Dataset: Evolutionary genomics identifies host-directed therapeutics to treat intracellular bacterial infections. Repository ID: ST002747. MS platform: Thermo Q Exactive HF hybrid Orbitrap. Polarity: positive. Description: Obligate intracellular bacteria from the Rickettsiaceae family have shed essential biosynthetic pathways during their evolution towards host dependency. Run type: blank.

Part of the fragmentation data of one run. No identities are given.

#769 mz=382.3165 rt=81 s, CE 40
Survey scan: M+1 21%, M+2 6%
| m/z | rel. int. |
|---|---|
| 90.9290 | 489 |
| 116.0911 | 531 |
| 209.2513 | 523 |
| 301.7935 | 999 |
| 369.3469 | 612 |

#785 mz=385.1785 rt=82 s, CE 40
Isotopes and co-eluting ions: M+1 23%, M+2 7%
| m/z | rel. int. |
|---|---|
| 50.0406 | 102 |
| 84.0329 | 102 |
| 88.1130 | 204 |
| 160.1297 | 125 |
| 280.1183 | 136 |
| 301.7840 | 210 |
| 385.1784 | 999 |

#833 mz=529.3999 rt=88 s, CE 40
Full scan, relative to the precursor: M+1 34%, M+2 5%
| m/z | rel. int. |
|---|---|
| 60.0818 | 61 |
| 65.9748 | 24 |
| 86.0972 | 205 |
| 125.0003 | 164 |
| 142.0525 | 25 |
| 151.0088 | 24 |
| 154.1646 | 29 |
| 184.0737 | 999 |
| 216.2577 | 29 |
| 301.7868 | 44 |
| 302.6939 | 26 |
| 499.3022 | 25 |

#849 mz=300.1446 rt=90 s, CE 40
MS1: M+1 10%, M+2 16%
| m/z | rel. int. |
|---|---|
| 89.0609 | 39 |
| 93.0581 | 74 |
| 106.0659 | 478 |
| 282.1343 | 49 |
| 300.1453 | 999 |

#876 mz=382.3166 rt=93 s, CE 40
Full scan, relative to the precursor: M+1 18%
| m/z | rel. int. |
|---|---|
| 72.8239 | 336 |
| 90.5856 | 370 |
| 114.6663 | 414 |
| 144.4383 | 335 |
| 301.8008 | 999 |

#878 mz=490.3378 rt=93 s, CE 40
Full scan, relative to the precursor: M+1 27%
| m/z | rel. int. |
|---|---|
| 88.1128 | 999 |
| 223.1495 | 61 |
| 227.0363 | 70 |
| 301.8101 | 65 |

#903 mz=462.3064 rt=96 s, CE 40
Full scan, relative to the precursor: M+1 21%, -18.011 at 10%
| m/z | rel. int. |
|---|---|
| 59.0615 | 183 |
| 60.0818 | 999 |
| 290.2000 | 114 |
| 290.8937 | 108 |
| 301.7708 | 237 |
| 301.8131 | 236 |
| 412.2719 | 119 |

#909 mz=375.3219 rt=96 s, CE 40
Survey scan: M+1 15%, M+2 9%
| m/z | rel. int. |
|---|---|
| 86.9058 | 205 |
| 109.1015 | 238 |
| 120.8807 | 214 |
| 172.1335 | 212 |
| 179.8279 | 271 |
| 301.7914 | 999 |

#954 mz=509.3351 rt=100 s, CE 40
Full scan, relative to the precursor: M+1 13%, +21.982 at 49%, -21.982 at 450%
| m/z | rel. int. |
|---|---|
| 120.9673 | 134 |
| 145.9986 | 88 |
| 195.0034 | 100 |
| 301.8071 | 175 |
| 346.3344 | 292 |
| 448.2834 | 256 |
| 466.2935 | 999 |
| 509.3380 | 559 |

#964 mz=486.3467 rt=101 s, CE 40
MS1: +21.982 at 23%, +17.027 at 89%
| m/z | rel. int. |
|---|---|
| 59.0617 | 220 |
| 70.7159 | 183 |
| 95.8409 | 145 |
| 117.2432 | 191 |
| 159.7930 | 196 |
| 301.7935 | 327 |
| 345.3261 | 999 |

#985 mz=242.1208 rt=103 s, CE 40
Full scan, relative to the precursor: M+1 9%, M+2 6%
| m/z | rel. int. |
|---|---|
| 106.0659 | 676 |
| 214.0896 | 50 |
| 242.1209 | 999 |

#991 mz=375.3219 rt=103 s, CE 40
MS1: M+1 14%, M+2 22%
| m/z | rel. int. |
|---|---|
| 67.8848 | 879 |
| 78.6818 | 874 |
| 81.1840 | 942 |
| 124.7419 | 996 |
| 287.1325 | 876 |
| 301.7990 | 999 |
| 308.6182 | 836 |

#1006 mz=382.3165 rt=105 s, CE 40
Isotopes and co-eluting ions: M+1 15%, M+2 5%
| m/z | rel. int. |
|---|---|
| 92.9473 | 479 |
| 95.1090 | 423 |
| 301.7929 | 999 |
| 366.3708 | 456 |

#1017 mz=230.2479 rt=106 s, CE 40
| m/z | rel. int. |
|---|---|
| 230.2477 | 999 |
| 261.5828 | 132 |
| 317.5670 | 135 |
| 348.7665 | 142 |
| 516.0844 | 141 |
| 552.5087 | 150 |
| 579.6652 | 147 |
| 1228.9799 | 159 |
| 1334.7190 | 153 |
| 1880.1832 | 168 |
| 2286.0713 | 162 |

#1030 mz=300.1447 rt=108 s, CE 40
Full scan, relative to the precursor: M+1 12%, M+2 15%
| m/z | rel. int. |
|---|---|
| 89.0603 | 22 |
| 93.0583 | 89 |
| 106.0658 | 420 |
| 282.1339 | 24 |
| 300.1451 | 999 |

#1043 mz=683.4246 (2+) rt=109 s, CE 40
| m/z | rel. int. |
|---|---|
| 95.0420 | 40 |
| 103.0551 | 48 |
| 105.0706 | 999 |
| 107.4491 | 44 |
| 117.6002 | 49 |
| 128.3051 | 46 |
| 133.0867 | 92 |
| 151.5231 | 51 |
| 299.3141 | 44 |
| 301.7915 | 205 |
| 1244.7677 | 56 |

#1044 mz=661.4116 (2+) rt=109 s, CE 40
| m/z | rel. int. |
|---|---|
| 97.1870 | 51 |
| 105.0706 | 999 |
| 122.2464 | 50 |
| 133.0860 | 57 |
| 163.8294 | 46 |
| 308.7872 | 56 |
| 632.8578 | 49 |
| 946.9731 | 55 |
| 1178.6614 | 62 |

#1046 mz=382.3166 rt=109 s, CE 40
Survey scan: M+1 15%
| m/z | rel. int. |
|---|---|
| 54.5785 | 435 |
| 70.0495 | 425 |
| 73.1364 | 470 |
| 124.3734 | 519 |
| 301.7737 | 999 |
| 301.8101 | 962 |

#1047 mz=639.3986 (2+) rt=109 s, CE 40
| m/z | rel. int. |
|---|---|
| 89.0605 | 117 |
| 94.0407 | 48 |
| 95.8793 | 48 |
| 104.8699 | 44 |
| 105.0706 | 999 |
| 105.4848 | 50 |
| 133.0869 | 93 |
| 167.2355 | 46 |
| 177.1120 | 46 |
| 251.1436 | 61 |
| 301.8041 | 52 |
| 664.3746 | 50 |
| 1123.6376 | 55 |
| 1156.6975 | 85 |

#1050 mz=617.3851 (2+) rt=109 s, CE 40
| m/z | rel. int. |
|---|---|
| 95.7482 | 109 |
| 105.0707 | 999 |
| 107.1493 | 111 |
| 136.8579 | 106 |
| 181.7846 | 94 |
| 186.6028 | 99 |
| 189.5284 | 104 |
| 272.6840 | 107 |
| 301.7834 | 199 |
| 339.7080 | 101 |
| 500.1638 | 99 |
| 558.8657 | 125 |
| 914.4409 | 126 |
| 979.4808 | 124 |

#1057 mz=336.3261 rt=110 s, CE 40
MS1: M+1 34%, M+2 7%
| m/z | rel. int. |
|---|---|
| 55.0553 | 938 |
| 57.0708 | 598 |
| 69.0709 | 999 |
| 81.0707 | 658 |
| 83.0863 | 912 |
| 89.0604 | 442 |
| 91.0550 | 387 |
| 95.0863 | 939 |
| 109.1019 | 839 |
| 151.0970 | 365 |
| 175.1227 | 402 |
| 301.7845 | 439 |
| 319.2992 | 493 |
| 336.3311 | 509 |

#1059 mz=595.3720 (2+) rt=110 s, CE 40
| m/z | rel. int. |
|---|---|
| 89.0608 | 152 |
| 105.0705 | 999 |
| 125.0907 | 40 |
| 133.0869 | 91 |
| 163.0315 | 49 |
| 218.2880 | 48 |
| 225.1288 | 52 |
| 281.4379 | 44 |
| 301.7698 | 48 |
| 301.8057 | 114 |
| 1166.1194 | 45 |

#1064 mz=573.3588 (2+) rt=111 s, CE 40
| m/z | rel. int. |
|---|---|
| 89.0605 | 93 |
| 104.0324 | 42 |
| 105.0705 | 999 |
| 106.0745 | 49 |
| 115.7921 | 39 |
| 159.1947 | 40 |
| 301.7982 | 73 |
| 386.0203 | 50 |
| 463.1723 | 46 |
| 745.3789 | 46 |
| 869.9684 | 48 |
| 997.1247 | 47 |
| 1024.6064 | 54 |

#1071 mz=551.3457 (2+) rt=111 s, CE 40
| m/z | rel. int. |
|---|---|
| 89.0606 | 171 |
| 103.0553 | 41 |
| 105.0705 | 999 |
| 124.5771 | 33 |
| 128.6191 | 34 |
| 133.0866 | 75 |
| 149.7974 | 38 |
| 207.3529 | 33 |
| 251.1441 | 50 |
| 283.6749 | 37 |
| 301.7914 | 154 |
| 373.2120 | 36 |
| 553.8081 | 41 |
| 980.6040 | 37 |

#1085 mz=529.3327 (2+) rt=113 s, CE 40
| m/z | rel. int. |
|---|---|
| 79.0551 | 27 |
| 86.0973 | 51 |
| 89.0605 | 137 |
| 104.1074 | 106 |
| 105.0705 | 999 |
| 106.0739 | 42 |
| 133.0861 | 57 |
| 184.0738 | 92 |
| 225.1280 | 29 |
| 251.1431 | 37 |
| 301.7817 | 30 |
| 329.1908 | 33 |
| 936.5647 | 45 |
| 1024.4071 | 27 |

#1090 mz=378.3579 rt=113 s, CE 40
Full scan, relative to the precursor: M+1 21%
| m/z | rel. int. |
|---|---|
| 57.0709 | 980 |
| 102.1284 | 802 |
| 102.9993 | 681 |
| 161.8307 | 693 |
| 263.1568 | 666 |
| 301.7824 | 999 |

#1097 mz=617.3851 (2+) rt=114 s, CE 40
| m/z | rel. int. |
|---|---|
| 89.0605 | 115 |
| 103.0549 | 101 |
| 105.0705 | 999 |
| 142.2665 | 56 |
| 301.7954 | 131 |
| 1069.8918 | 73 |
| 1112.6650 | 76 |

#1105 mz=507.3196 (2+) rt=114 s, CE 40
| m/z | rel. int. |
|---|---|
| 89.0608 | 132 |
| 105.0706 | 999 |
| 121.3033 | 43 |
| 122.7907 | 49 |
| 133.0869 | 89 |
| 182.1216 | 42 |
| 195.9076 | 48 |
| 301.8157 | 48 |
| 322.8936 | 46 |
| 329.1899 | 56 |
| 350.3967 | 48 |
| 443.7943 | 53 |
| 509.2923 | 49 |
| 890.5134 | 48 |

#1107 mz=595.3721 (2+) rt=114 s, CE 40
| m/z | rel. int. |
|---|---|
| 89.0605 | 130 |
| 104.8632 | 48 |
| 105.0706 | 999 |
| 112.8280 | 58 |
| 126.4876 | 60 |
| 157.2422 | 51 |
| 172.3135 | 49 |
| 214.6018 | 48 |
| 239.7429 | 58 |
| 294.4977 | 54 |
| 301.7972 | 113 |
| 418.8482 | 63 |
| 472.9118 | 53 |
| 1068.6368 | 93 |

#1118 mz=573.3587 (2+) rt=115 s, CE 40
| m/z | rel. int. |
|---|---|
| 89.0607 | 132 |
| 102.0839 | 85 |
| 105.0705 | 999 |
| 215.5506 | 98 |
| 301.8076 | 203 |
| 308.4746 | 93 |
| 867.9897 | 98 |
| 1060.6012 | 94 |

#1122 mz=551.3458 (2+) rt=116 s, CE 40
| m/z | rel. int. |
|---|---|
| 89.0607 | 66 |
| 102.3026 | 36 |
| 105.0705 | 999 |
| 106.0748 | 51 |
| 133.0872 | 50 |
| 137.9839 | 41 |
| 170.0274 | 34 |
| 301.8004 | 142 |
| 754.9713 | 38 |
| 759.7357 | 39 |

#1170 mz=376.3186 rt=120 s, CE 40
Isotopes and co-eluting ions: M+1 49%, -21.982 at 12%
| m/z | rel. int. |
|---|---|
| 78.1071 | 41 |
| 207.9859 | 92 |
| 287.1242 | 52 |
| 301.7767 | 51 |
| 376.3193 | 999 |

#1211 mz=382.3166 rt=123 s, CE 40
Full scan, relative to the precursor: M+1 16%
| m/z | rel. int. |
|---|---|
| 50.4986 | 562 |
| 66.1252 | 535 |
| 67.2241 | 666 |
| 78.6562 | 539 |
| 82.5229 | 574 |
| 86.8776 | 569 |
| 89.2971 | 641 |
| 230.6296 | 744 |
| 250.4782 | 630 |
| 301.7846 | 999 |

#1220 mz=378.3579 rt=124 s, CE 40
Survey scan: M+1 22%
| m/z | rel. int. |
|---|---|
| 54.0099 | 797 |
| 64.0272 | 758 |
| 102.1287 | 999 |
| 131.1308 | 724 |

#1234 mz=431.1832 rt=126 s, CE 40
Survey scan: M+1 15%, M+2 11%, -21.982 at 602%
| m/z | rel. int. |
|---|---|
| 57.0709 | 733 |
| 86.0205 | 375 |
| 133.9859 | 249 |
| 160.1448 | 276 |
| 243.0730 | 260 |
| 301.7970 | 594 |
| 431.1868 | 999 |

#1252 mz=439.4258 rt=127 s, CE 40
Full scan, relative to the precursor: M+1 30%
| m/z | rel. int. |
|---|---|
| 81.0727 | 54 |
| 88.1128 | 999 |
| 89.0604 | 69 |
| 301.7986 | 177 |

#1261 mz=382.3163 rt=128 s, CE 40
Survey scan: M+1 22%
| m/z | rel. int. |
|---|---|
| 68.9617 | 554 |
| 78.0991 | 544 |
| 153.1985 | 558 |
| 301.7975 | 999 |

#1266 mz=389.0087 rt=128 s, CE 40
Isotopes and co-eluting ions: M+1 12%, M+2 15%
| m/z | rel. int. |
|---|---|
| 57.0709 | 552 |
| 59.9912 | 200 |
| 74.0959 | 86 |
| 88.0224 | 766 |
| 116.0536 | 312 |
| 128.1444 | 162 |
| 172.1153 | 289 |
| 203.9392 | 210 |
| 245.1907 | 100 |
| 258.9776 | 102 |
| 259.7487 | 88 |
| 301.7916 | 117 |
| 348.7498 | 98 |
| 389.0113 | 999 |

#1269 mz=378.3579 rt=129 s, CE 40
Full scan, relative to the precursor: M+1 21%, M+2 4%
| m/z | rel. int. |
|---|---|
| 71.0867 | 767 |
| 89.0607 | 999 |
| 134.9976 | 788 |
| 139.1598 | 734 |
| 301.7874 | 799 |

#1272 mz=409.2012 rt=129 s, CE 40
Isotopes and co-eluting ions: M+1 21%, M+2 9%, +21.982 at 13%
| m/z | rel. int. |
|---|---|
| 50.9235 | 180 |
| 51.9646 | 189 |
| 57.0708 | 999 |
| 64.9784 | 282 |
| 116.0535 | 540 |
| 172.1157 | 978 |
| 236.2555 | 213 |
| 288.9691 | 222 |
| 301.7931 | 426 |

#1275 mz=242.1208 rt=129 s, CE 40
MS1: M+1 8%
| m/z | rel. int. |
|---|---|
| 106.0658 | 707 |
| 173.9268 | 45 |
| 191.9464 | 42 |
| 196.0798 | 60 |
| 242.1208 | 999 |

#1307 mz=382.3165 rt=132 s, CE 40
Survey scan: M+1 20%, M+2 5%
| m/z | rel. int. |
|---|---|
| 185.0344 | 565 |
| 185.0556 | 588 |
| 290.8872 | 539 |
| 301.7928 | 999 |

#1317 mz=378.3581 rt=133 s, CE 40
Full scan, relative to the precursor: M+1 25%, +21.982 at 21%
| m/z | rel. int. |
|---|---|
| 52.7112 | 483 |
| 70.2386 | 581 |
| 73.9298 | 538 |
| 82.2498 | 517 |
| 301.8011 | 999 |

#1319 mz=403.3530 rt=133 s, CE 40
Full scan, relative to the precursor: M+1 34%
| m/z | rel. int. |
|---|---|
| 55.9113 | 778 |
| 60.8055 | 810 |
| 147.8289 | 803 |
| 301.7791 | 999 |

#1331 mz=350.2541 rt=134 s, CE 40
| m/z | rel. int. |
|---|---|
| 51.9679 | 156 |
| 57.0708 | 209 |
| 71.0866 | 293 |
| 77.0433 | 147 |
| 89.0607 | 516 |
| 105.0736 | 864 |
| 109.0324 | 162 |
| 121.0008 | 155 |
| 133.1050 | 828 |
| 151.0970 | 839 |
| 171.1199 | 999 |
| 301.7884 | 257 |
| 350.2562 | 274 |

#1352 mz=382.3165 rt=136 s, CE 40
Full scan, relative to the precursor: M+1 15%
| m/z | rel. int. |
|---|---|
| 104.9450 | 546 |
| 154.9531 | 637 |
| 160.8458 | 520 |
| 200.8760 | 629 |
| 268.7860 | 632 |
| 301.7942 | 999 |
| 352.0447 | 617 |
| 364.8777 | 540 |

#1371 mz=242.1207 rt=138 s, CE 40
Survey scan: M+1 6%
| m/z | rel. int. |
|---|---|
| 106.0657 | 688 |
| 169.0790 | 49 |
| 196.0808 | 58 |
| 214.0895 | 48 |
| 242.1207 | 999 |

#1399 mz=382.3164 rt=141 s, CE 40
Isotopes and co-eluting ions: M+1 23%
| m/z | rel. int. |
|---|---|
| 74.3475 | 715 |
| 88.1131 | 921 |
| 93.6597 | 784 |
| 196.5638 | 634 |
| 197.1629 | 666 |
| 301.8051 | 999 |

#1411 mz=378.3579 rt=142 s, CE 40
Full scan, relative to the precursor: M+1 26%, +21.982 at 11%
| m/z | rel. int. |
|---|---|
| 56.1237 | 783 |
| 84.6908 | 774 |
| 92.0645 | 733 |
| 97.5231 | 660 |
| 102.1286 | 999 |
| 301.7932 | 934 |

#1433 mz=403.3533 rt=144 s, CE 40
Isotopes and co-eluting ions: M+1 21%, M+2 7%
| m/z | rel. int. |
|---|---|
| 55.2962 | 437 |
| 60.5414 | 380 |
| 89.3057 | 460 |
| 101.3712 | 450 |
| 127.4113 | 426 |
| 158.4286 | 536 |
| 171.1381 | 999 |
| 181.5426 | 403 |
| 200.4240 | 424 |
| 224.7940 | 451 |
| 291.4210 | 425 |
| 301.7958 | 926 |

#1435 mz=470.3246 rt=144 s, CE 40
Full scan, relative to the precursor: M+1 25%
| m/z | rel. int. |
|---|---|
| 57.0710 | 278 |
| 71.0866 | 227 |
| 87.0108 | 178 |
| 111.1198 | 178 |
| 126.0907 | 168 |
| 127.0162 | 556 |
| 205.8073 | 188 |
| 299.2602 | 999 |
| 301.8078 | 243 |
| 407.2556 | 763 |

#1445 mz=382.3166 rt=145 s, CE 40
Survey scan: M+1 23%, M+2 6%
| m/z | rel. int. |
|---|---|
| 70.9941 | 334 |
| 81.0713 | 386 |
| 183.1790 | 370 |
| 301.7989 | 999 |

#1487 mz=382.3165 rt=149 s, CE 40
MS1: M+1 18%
| m/z | rel. int. |
|---|---|
| 60.2752 | 479 |
| 64.7468 | 500 |
| 74.6206 | 495 |
| 131.7289 | 500 |
| 145.2019 | 474 |
| 191.6894 | 494 |
| 301.5050 | 551 |
| 301.7856 | 999 |

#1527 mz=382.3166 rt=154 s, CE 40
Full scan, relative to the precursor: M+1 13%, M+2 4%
| m/z | rel. int. |
|---|---|
| 87.0346 | 906 |
| 183.2261 | 996 |
| 302.2308 | 952 |
| 357.8372 | 999 |

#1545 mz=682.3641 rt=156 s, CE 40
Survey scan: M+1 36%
| m/z | rel. int. |
|---|---|
| 57.0709 | 398 |
| 69.9672 | 180 |
| 176.2059 | 246 |
| 179.1707 | 214 |
| 301.7971 | 998 |
| 321.0749 | 236 |
| 337.0248 | 450 |
| 449.8445 | 209 |
| 581.2421 | 358 |
| 637.3065 | 999 |

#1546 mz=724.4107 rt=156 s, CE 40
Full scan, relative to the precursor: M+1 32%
| m/z | rel. int. |
|---|---|
| 88.1129 | 999 |
| 301.7932 | 25 |

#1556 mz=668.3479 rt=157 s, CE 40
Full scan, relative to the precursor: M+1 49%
| m/z | rel. int. |
|---|---|
| 83.0504 | 719 |
| 114.9570 | 390 |
| 229.8663 | 430 |
| 287.8771 | 401 |
| 301.7936 | 867 |
| 337.0263 | 744 |
| 345.8320 | 374 |
| 393.0855 | 513 |
| 581.2341 | 489 |
| 637.3057 | 999 |

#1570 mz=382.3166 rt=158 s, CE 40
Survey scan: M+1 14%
| m/z | rel. int. |
|---|---|
| 137.5271 | 613 |
| 301.8015 | 999 |

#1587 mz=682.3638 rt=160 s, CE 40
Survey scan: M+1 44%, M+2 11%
| m/z | rel. int. |
|---|---|
| 67.9808 | 480 |
| 73.9726 | 448 |
| 177.9549 | 417 |
| 218.2471 | 491 |
| 301.8050 | 999 |
| 337.0262 | 586 |
| 575.4070 | 526 |

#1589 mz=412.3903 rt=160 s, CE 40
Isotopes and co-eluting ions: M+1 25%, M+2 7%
| m/z | rel. int. |
|---|---|
| 59.0614 | 999 |
| 79.9323 | 75 |
| 101.1168 | 67 |
| 113.0608 | 142 |
| 249.9077 | 73 |
| 301.8002 | 131 |

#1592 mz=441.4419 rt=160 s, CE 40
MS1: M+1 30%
| m/z | rel. int. |
|---|---|
| 88.1129 | 999 |
| 301.7813 | 112 |
| 301.8159 | 90 |

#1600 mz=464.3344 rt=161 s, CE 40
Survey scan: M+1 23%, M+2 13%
| m/z | rel. int. |
|---|---|
| 88.1129 | 999 |
| 159.1510 | 65 |
| 301.7785 | 98 |
| 301.8121 | 77 |

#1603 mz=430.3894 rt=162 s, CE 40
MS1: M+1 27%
| m/z | rel. int. |
|---|---|
| 57.0709 | 121 |
| 71.0865 | 118 |
| 107.9168 | 105 |
| 247.2849 | 105 |
| 301.7861 | 259 |
| 311.2951 | 999 |
| 430.3889 | 625 |

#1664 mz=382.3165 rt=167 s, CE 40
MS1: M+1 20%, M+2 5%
| m/z | rel. int. |
|---|---|
| 59.8350 | 511 |
| 66.2400 | 522 |
| 71.6236 | 483 |
| 108.5772 | 493 |
| 118.1742 | 497 |
| 137.3595 | 507 |
| 301.7827 | 999 |
| 335.7769 | 656 |

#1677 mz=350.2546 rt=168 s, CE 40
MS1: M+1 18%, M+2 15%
| m/z | rel. int. |
|---|---|
| 105.0737 | 991 |
| 107.0531 | 198 |
| 113.0603 | 212 |
| 133.1049 | 703 |
| 135.0843 | 180 |
| 141.9342 | 170 |
| 143.0891 | 193 |
| 171.1205 | 999 |
| 186.0129 | 174 |
| 218.1571 | 328 |
| 237.2033 | 178 |
| 301.7891 | 344 |
| 331.1497 | 188 |
| 350.2530 | 460 |

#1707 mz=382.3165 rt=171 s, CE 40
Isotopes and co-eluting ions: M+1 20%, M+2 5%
| m/z | rel. int. |
|---|---|
| 78.2729 | 571 |
| 83.4980 | 669 |
| 90.5089 | 619 |
| 101.4384 | 666 |
| 103.0764 | 640 |
| 246.5412 | 600 |
| 301.7987 | 999 |
| 361.1162 | 625 |

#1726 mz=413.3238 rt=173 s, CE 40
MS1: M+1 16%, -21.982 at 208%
| m/z | rel. int. |
|---|---|
| 73.9866 | 70 |
| 301.8041 | 107 |
| 413.3239 | 999 |

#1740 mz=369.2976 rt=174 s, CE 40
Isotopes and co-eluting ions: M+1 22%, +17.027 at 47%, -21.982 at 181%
| m/z | rel. int. |
|---|---|
| 84.0032 | 88 |
| 301.7754 | 137 |
| 301.8082 | 132 |
| 306.2822 | 100 |
| 324.3274 | 93 |
| 369.2976 | 999 |

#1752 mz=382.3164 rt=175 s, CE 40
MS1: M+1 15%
| m/z | rel. int. |
|---|---|
| 103.0759 | 819 |
| 104.9468 | 623 |
| 301.7783 | 999 |
| 301.8120 | 996 |

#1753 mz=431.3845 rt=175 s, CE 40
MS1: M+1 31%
| m/z | rel. int. |
|---|---|
| 53.8814 | 321 |
| 55.8074 | 291 |
| 57.8518 | 341 |
| 189.0486 | 366 |
| 193.0185 | 312 |
| 301.7971 | 999 |

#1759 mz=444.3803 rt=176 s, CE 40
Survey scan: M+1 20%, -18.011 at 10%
| m/z | rel. int. |
|---|---|
| 59.0613 | 999 |
| 62.0154 | 54 |
| 65.0935 | 47 |
| 182.1725 | 49 |
| 301.7906 | 133 |
| 311.2944 | 135 |

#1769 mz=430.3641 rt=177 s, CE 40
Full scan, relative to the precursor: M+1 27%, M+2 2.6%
| m/z | rel. int. |
|---|---|
| 58.6985 | 450 |
| 60.9594 | 503 |
| 68.2279 | 563 |
| 76.7615 | 542 |
| 100.0720 | 458 |
| 103.3179 | 501 |
| 130.7863 | 479 |
| 212.4525 | 549 |
| 301.8065 | 999 |

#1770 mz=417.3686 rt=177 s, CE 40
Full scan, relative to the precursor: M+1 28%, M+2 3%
| m/z | rel. int. |
|---|---|
| 55.0551 | 461 |
| 67.0549 | 665 |
| 79.0551 | 408 |
| 81.0708 | 885 |
| 93.0708 | 430 |
| 95.0863 | 999 |
| 98.9783 | 289 |
| 107.0858 | 339 |
| 109.1015 | 520 |
| 131.0862 | 559 |
| 173.1332 | 415 |
| 228.1957 | 420 |
| 267.8325 | 293 |
| 301.7952 | 553 |

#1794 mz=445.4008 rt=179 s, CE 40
| m/z | rel. int. |
|---|---|
| 59.0613 | 999 |
| 60.0566 | 209 |
| 60.0818 | 502 |
| 271.0427 | 40 |
| 301.7982 | 56 |

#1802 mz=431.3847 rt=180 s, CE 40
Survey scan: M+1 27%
| m/z | rel. int. |
|---|---|
| 59.9426 | 348 |
| 67.0554 | 669 |
| 81.0709 | 867 |
| 83.0866 | 356 |
| 90.9780 | 330 |
| 93.0711 | 462 |
| 95.0863 | 849 |
| 102.1286 | 493 |
| 131.0866 | 450 |
| 173.1339 | 376 |
| 228.1978 | 648 |
| 301.7849 | 999 |
| 337.0399 | 385 |

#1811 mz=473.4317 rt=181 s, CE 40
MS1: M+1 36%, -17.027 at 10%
| m/z | rel. int. |
|---|---|
| 59.0614 | 500 |
| 88.1128 | 999 |
| 123.0289 | 139 |
| 232.2519 | 143 |
| 248.8538 | 144 |
| 301.8006 | 253 |

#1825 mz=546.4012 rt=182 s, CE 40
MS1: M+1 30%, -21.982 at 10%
| m/z | rel. int. |
|---|---|
| 50.3582 | 249 |
| 61.9365 | 297 |
| 70.4126 | 274 |
| 71.2520 | 347 |
| 77.6301 | 282 |
| 215.5546 | 311 |
| 301.7983 | 999 |

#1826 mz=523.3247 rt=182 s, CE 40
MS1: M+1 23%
| m/z | rel. int. |
|---|---|
| 333.3283 | 116 |
| 387.2954 | 101 |
| 463.3029 | 352 |
| 517.1127 | 106 |
| 523.3223 | 999 |

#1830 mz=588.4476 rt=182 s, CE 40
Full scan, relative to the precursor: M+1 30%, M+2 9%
| m/z | rel. int. |
|---|---|
| 88.1130 | 999 |
| 161.0826 | 82 |
| 301.7695 | 148 |
| 301.8092 | 233 |

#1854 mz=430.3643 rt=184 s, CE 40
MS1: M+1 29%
| m/z | rel. int. |
|---|---|
| 71.9009 | 665 |
| 89.3594 | 725 |
| 89.6656 | 887 |
| 107.0949 | 658 |
| 196.7054 | 843 |
| 198.6385 | 700 |
| 301.7879 | 999 |

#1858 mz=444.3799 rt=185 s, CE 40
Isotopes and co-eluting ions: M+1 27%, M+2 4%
| m/z | rel. int. |
|---|---|
| 59.0613 | 999 |
| 301.7825 | 28 |

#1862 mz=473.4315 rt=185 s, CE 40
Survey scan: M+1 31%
| m/z | rel. int. |
|---|---|
| 59.0613 | 24 |
| 71.0866 | 38 |
| 88.1129 | 999 |

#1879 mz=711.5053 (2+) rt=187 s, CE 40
| m/z | rel. int. |
|---|---|
| 102.1283 | 269 |
| 117.0919 | 204 |
| 132.7164 | 160 |
| 133.0865 | 999 |
| 177.1126 | 617 |
| 221.1400 | 323 |
| 301.8033 | 627 |

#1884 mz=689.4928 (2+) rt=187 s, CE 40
| m/z | rel. int. |
|---|---|
| 133.0861 | 999 |
| 166.8925 | 147 |
| 177.1123 | 476 |
| 216.2076 | 120 |
| 221.1384 | 236 |
| 235.4096 | 137 |
| 301.7796 | 249 |
| 301.8170 | 250 |
| 406.5828 | 124 |
| 438.0793 | 129 |
| 512.2792 | 143 |
| 659.7408 | 142 |
| 1154.5292 | 135 |

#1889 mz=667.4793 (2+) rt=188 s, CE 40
| m/z | rel. int. |
|---|---|
| 98.3439 | 113 |
| 117.0913 | 269 |
| 131.0717 | 159 |
| 133.0865 | 999 |
| 174.7829 | 127 |
| 177.1124 | 497 |
| 199.1275 | 138 |
| 221.1384 | 205 |
| 294.7932 | 134 |
| 294.8296 | 143 |
| 301.7966 | 564 |
| 313.3122 | 160 |
| 389.3410 | 129 |

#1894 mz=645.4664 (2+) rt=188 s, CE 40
| m/z | rel. int. |
|---|---|
| 89.0606 | 999 |
| 109.1306 | 75 |
| 117.0916 | 105 |
| 133.0863 | 534 |
| 177.1126 | 356 |
| 221.1393 | 182 |
| 245.1076 | 64 |
| 259.0167 | 65 |
| 271.4906 | 68 |
| 301.7862 | 204 |
| 357.3367 | 67 |
| 500.1841 | 67 |
| 971.3704 | 69 |
| 1101.3540 | 79 |

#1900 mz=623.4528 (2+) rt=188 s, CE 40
| m/z | rel. int. |
|---|---|
| 87.0447 | 179 |
| 89.0605 | 999 |
| 117.0918 | 93 |
| 133.0863 | 585 |
| 145.6889 | 68 |
| 155.1010 | 62 |
| 158.0022 | 66 |
| 177.1123 | 330 |
| 199.1261 | 143 |
| 221.1390 | 184 |
| 243.1522 | 129 |
| 301.7902 | 114 |
| 1139.1317 | 98 |

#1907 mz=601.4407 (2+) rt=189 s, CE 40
| m/z | rel. int. |
|---|---|
| 85.1022 | 150 |
| 86.0461 | 79 |
| 87.0450 | 173 |
| 89.0605 | 999 |
| 97.1022 | 89 |
| 102.0680 | 84 |
| 107.4966 | 74 |
| 133.0860 | 551 |
| 155.0040 | 75 |
| 177.1127 | 380 |
| 185.3074 | 73 |
| 221.1385 | 152 |
| 301.7932 | 201 |
| 423.3726 | 74 |

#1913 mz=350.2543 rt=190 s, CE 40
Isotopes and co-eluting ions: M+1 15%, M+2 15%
| m/z | rel. int. |
|---|---|
| 58.8955 | 152 |
| 75.8922 | 162 |
| 80.9492 | 159 |
| 105.0739 | 765 |
| 115.0947 | 154 |
| 133.1049 | 999 |
| 135.0843 | 176 |
| 171.1204 | 958 |
| 218.1593 | 209 |
| 230.7831 | 167 |
| 301.7693 | 252 |
| 301.8095 | 365 |
| 321.0760 | 164 |
| 350.2534 | 293 |

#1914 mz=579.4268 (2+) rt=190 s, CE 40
| m/z | rel. int. |
|---|---|
| 81.0418 | 74 |
| 85.1022 | 86 |
| 87.0453 | 116 |
| 89.0605 | 999 |
| 102.1183 | 78 |
| 117.0919 | 92 |
| 133.0864 | 551 |
| 177.1124 | 264 |
| 215.2397 | 105 |
| 221.1383 | 116 |
| 242.4882 | 75 |
| 248.7218 | 74 |
| 301.7824 | 295 |
| 879.8782 | 102 |

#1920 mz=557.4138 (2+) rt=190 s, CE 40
| m/z | rel. int. |
|---|---|
| 85.1021 | 129 |
| 87.0450 | 94 |
| 89.0605 | 999 |
| 103.8154 | 58 |
| 133.0865 | 354 |
| 148.1032 | 55 |
| 170.6761 | 58 |
| 177.1121 | 115 |
| 221.1397 | 116 |
| 301.7956 | 72 |
| 533.6984 | 62 |
| 544.7003 | 71 |
| 755.5720 | 59 |
| 856.0342 | 64 |
